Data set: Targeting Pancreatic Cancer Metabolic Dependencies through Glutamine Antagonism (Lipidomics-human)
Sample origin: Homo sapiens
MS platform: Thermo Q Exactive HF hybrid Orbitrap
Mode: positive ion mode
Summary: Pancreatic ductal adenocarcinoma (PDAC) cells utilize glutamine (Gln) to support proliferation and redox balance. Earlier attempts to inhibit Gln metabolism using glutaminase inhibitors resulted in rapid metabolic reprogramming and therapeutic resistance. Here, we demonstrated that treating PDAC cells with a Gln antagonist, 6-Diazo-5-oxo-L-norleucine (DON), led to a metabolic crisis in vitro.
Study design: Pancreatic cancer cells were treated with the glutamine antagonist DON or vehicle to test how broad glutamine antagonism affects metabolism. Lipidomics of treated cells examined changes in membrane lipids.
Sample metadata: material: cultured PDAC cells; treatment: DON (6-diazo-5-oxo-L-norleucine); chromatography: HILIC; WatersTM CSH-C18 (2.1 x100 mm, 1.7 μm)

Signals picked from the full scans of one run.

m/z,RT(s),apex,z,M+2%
477.1618,501,7.3e4,1,-
487.1775,504,1.9e5,1,-
282.0484,504,1.5e5,1,-
509.1594,504,6.3e4,1,-
85.0768,504,5.5e4,-,-
146.0272,504,5.4e4,-,-
120.1023,504,3.8e4,-,-
144.9514,504,2.5e4,-,-
157.0970,504,2.4e4,-,-
187.1080,505,1.7e5,1,-
148.0429,505,1.7e5,-,-
154.0567,505,6.7e4,-,-
166.0535,505,3.0e4,-,-
226.1913,505,2.9e4,-,-
110.0605,505,2.7e4,-,-
145.0473,505,2.2e4,-,-
204.1233,506,2.0e5,-,-
113.0480,506,5.1e4,-,-
129.1050,506,3.2e4,-,-
112.0293,508,6.6e4,-,-
77.7654,508,3.2e4,-,-
98.0430,509,7.1e4,-,-
112.0720,509,5.7e4,-,-
73.0768,509,4.6e4,-,-
101.0715,509,2.2e4,-,-
70.0660,511,1.4e5,-,-
96.9580,511,7.0e4,-,-
136.9501,511,2.6e4,-,-
126.0552,512,1.2e5,-,-
162.9293,512,6.3e4,-,-
194.0538,512,2.9e4,-,-
74.0245,512,2.2e4,-,-
212.1516,513,7.2e4,-,-
186.1240,513,2.7e4,-,-
217.0684,515,1.3e5,1,-
202.9218,515,5.3e4,-,-
77.7409,515,3.3e4,-,-
163.1333,515,2.3e4,-,-
137.9841,516,5.2e4,-,-
144.9277,516,3.8e4,-,-
